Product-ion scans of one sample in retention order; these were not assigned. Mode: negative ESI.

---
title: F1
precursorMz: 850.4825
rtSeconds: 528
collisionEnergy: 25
data:
  253.217: 100.00
  281.248: 76.42
  714.507: 63.96
  96.958: 40.48
  579.895: 31.25
  112.984: 27.98
  579.972: 27.17
  96.968: 23.67
  826.983: 21.15
  693.603: 19.89
  671.514: 17.87
  408.404: 17.53

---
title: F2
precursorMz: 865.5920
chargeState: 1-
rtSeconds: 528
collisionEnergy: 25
data:
  112.984: 100.00

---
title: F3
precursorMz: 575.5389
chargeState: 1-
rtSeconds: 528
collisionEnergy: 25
data:
  529.533: 100.00
  266.250: 15.36
  240.235: 6.82
  270.282: 6.30
  223.206: 6.05
  500.377: 5.90
  158.898: 5.38
  108.866: 4.95

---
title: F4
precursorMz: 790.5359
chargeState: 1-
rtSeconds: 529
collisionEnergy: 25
data:
  330.252: 100.00
  329.249: 96.63
  281.249: 77.20
  282.252: 52.34
  731.546: 40.77
  241.217: 37.79
  242.220: 26.78
  227.202: 14.81
  267.233: 13.24
  140.011: 9.55
  253.217: 8.46
  268.237: 8.14
  478.296: 7.95
  255.233: 7.71
  228.205: 6.78
  285.259: 6.57
  479.296: 6.09
  196.038: 6.06
  286.260: 5.99
  537.119: 4.97
  296.270: 4.95
  87.951: 4.85
  270.252: 4.56
  92.050: 4.40
  617.832: 4.38
  295.262: 4.33

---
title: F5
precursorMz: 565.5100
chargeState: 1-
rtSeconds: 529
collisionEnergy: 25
data:
  489.871: 100.00
  431.415: 92.04
  179.937: 90.67
  390.365: 80.81
  104.104: 78.52

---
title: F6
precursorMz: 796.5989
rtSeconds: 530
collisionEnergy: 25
data:
  287.286: 100.00
  736.576: 36.40
  241.217: 32.47
  466.294: 5.82

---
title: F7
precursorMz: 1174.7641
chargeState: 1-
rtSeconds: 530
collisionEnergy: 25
data:
  1174.763: 100.00
  257.155: 10.81
  494.252: 4.47
  286.692: 4.40
  329.705: 3.44

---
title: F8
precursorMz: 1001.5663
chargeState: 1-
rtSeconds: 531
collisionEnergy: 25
data:
  112.984: 100.00
  180.972: 12.77
  248.961: 4.06
  945.426: 3.89
  135.859: 3.76
  500.143: 3.72
  241.915: 3.46
  84.907: 3.38
  313.874: 3.38
  106.932: 3.35
  175.147: 3.32

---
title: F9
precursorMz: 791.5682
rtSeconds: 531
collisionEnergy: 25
data:
  731.543: 100.00
  281.249: 93.41
  329.248: 76.12
  282.252: 71.14
  330.252: 61.82
  267.233: 58.59
  255.233: 58.45
  241.217: 56.74
  268.236: 44.51
  242.220: 38.11
  256.237: 28.05
  227.202: 9.75
  295.265: 9.12
  168.043: 8.99
  579.834: 8.83
  579.913: 8.36
  140.011: 8.27
  285.259: 6.52
  478.292: 6.02
  228.205: 5.58
  296.270: 5.55
  269.249: 5.46
  273.905: 5.34
  84.982: 5.18
  743.686: 5.07
  511.916: 4.90
  183.150: 4.53

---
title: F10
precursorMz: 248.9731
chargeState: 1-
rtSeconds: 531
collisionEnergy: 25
data:
  248.973: 100.00
  248.919: 0.71
  249.027: 0.70

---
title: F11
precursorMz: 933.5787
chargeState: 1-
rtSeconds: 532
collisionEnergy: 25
data:
  112.984: 100.00
  180.973: 5.82

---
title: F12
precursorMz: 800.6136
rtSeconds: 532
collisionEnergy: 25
data:
  289.296: 100.00
  288.293: 70.80
  740.593: 68.60
  290.299: 63.09
  242.221: 34.86
  241.217: 25.81
  243.223: 20.17
  291.302: 19.23
  739.590: 8.82
  738.584: 6.58
  468.300: 6.00
  466.292: 4.17
  244.227: 3.54
  168.042: 3.50

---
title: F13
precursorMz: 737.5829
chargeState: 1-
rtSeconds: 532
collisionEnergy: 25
data:
  288.293: 100.00
  241.217: 33.28
  737.584: 15.14
  466.293: 4.53

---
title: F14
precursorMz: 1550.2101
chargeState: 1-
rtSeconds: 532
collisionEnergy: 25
data:
  288.293: 100.00
  737.583: 79.49
  241.217: 33.64
  97.478: 7.92
  81.955: 5.82
  466.296: 5.34
  287.286: 5.19
  797.603: 4.88
  168.043: 3.80

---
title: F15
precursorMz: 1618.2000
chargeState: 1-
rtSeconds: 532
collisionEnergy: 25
data:
  112.984: 100.00
  97.477: 19.18
  288.292: 9.63
  737.587: 7.07
  241.218: 5.28
  230.237: 4.69
  1560.466: 4.28
  125.308: 3.72
  174.730: 3.60
  84.256: 3.23
  227.863: 3.18
  308.095: 3.11
  104.763: 3.09
  306.429: 3.00

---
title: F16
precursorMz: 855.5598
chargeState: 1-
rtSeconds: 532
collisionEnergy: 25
data:
  102.956: 100.00
  281.249: 25.83
  305.249: 23.60
  306.254: 18.05
  282.253: 17.26
  795.570: 16.56
  102.997: 5.91
  450.650: 5.63
  230.164: 5.46
  765.543: 5.33
  132.955: 5.27
  544.342: 5.21
  199.161: 4.72
  443.991: 4.70
  91.859: 4.42
  198.917: 4.38

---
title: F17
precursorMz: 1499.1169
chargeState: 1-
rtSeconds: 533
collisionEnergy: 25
data:
  327.233: 100.00
  746.512: 73.10
  283.243: 42.48
  436.283: 23.72
  82.947: 7.82
  229.195: 7.46
  418.275: 6.01
  579.894: 5.11
  132.878: 4.36
  191.181: 3.92

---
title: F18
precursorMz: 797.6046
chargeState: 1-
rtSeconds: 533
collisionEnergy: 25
data:
  288.293: 100.00
  737.583: 36.74
  241.217: 34.50
  466.294: 5.33

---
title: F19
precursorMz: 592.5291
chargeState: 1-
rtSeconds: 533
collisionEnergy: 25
data:
  587.603: 100.00
  248.266: 91.89
  91.871: 89.06
  300.177: 86.87
  176.096: 86.08
  182.186: 85.74
  460.199: 80.27
  155.182: 74.41

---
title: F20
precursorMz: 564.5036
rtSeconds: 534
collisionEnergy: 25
data:
  97.480: 100.00
  162.143: 22.62
  205.033: 20.65
  284.732: 19.30
  201.640: 18.98
  134.327: 18.87
  180.603: 18.58

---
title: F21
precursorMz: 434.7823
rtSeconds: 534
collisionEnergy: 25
data:
  97.475: 100.00
  97.481: 72.90
  144.012: 72.46

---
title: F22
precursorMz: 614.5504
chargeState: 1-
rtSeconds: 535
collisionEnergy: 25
data:
  84.008: 100.00
  529.534: 21.23
  614.545: 20.80
  122.074: 18.15
  166.822: 17.72
  425.339: 17.08
  266.705: 16.96
  533.995: 16.69
  149.922: 15.64
  171.176: 15.61
  271.152: 15.01
  175.990: 14.66

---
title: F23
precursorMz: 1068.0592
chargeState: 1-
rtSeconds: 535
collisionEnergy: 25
data:
  1068.060: 100.00
  555.530: 11.55
  493.513: 3.50
  1050.049: 2.28
  960.870: 1.86
  964.457: 1.81
  85.109: 1.79
  514.874: 1.72

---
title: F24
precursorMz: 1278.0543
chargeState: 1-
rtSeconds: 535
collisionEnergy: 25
data:
  327.234: 100.00
  747.513: 60.99
  283.243: 39.89
  746.515: 37.38
  328.236: 27.10
  436.281: 26.22
  284.247: 19.07
  1251.103: 17.72
  283.767: 16.53
  315.888: 16.10
  388.246: 15.54
  79.973: 14.89

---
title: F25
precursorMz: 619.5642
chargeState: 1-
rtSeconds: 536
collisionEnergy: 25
data:
  89.023: 100.00
  593.001: 12.59
  85.989: 12.46
  81.917: 12.30
  96.055: 11.65
  341.991: 11.52

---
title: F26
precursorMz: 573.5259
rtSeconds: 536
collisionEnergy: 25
data:
  527.521: 100.00
  97.479: 78.27
  134.669: 44.90

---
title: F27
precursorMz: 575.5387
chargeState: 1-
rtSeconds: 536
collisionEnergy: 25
data:
  529.533: 100.00
  266.249: 15.48
  270.282: 5.02
  499.521: 4.97
  244.267: 3.83
  449.509: 3.56
  108.947: 3.54
  119.036: 3.29
  113.118: 3.22

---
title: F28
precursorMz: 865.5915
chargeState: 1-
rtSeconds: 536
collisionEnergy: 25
data:
  112.984: 100.00

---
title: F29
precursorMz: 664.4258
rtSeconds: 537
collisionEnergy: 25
data:
  664.430: 100.00
  103.919: 77.78
  373.148: 47.27
  618.421: 37.50
  149.904: 37.38
  377.140: 32.08
  141.911: 32.03
  86.100: 24.94
  524.763: 23.41
  379.057: 23.28
  277.276: 23.14
  203.929: 20.30

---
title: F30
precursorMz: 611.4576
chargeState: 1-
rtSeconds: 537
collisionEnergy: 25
data:
  80.915: 100.00
  583.565: 18.24
  303.750: 16.46
  275.290: 16.11

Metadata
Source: Homo sapiens
Acquired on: Thermo Q Exactive Orbitrap
Extract: methanol-chloroform lipid extraction
Strain: RCC4
Method: negative ion mode
Material: renal cancer cells
Genotype: STBD1 knockdown (shSTBD1)
Medium: DMEM with 10% fetal bovine serum
Project: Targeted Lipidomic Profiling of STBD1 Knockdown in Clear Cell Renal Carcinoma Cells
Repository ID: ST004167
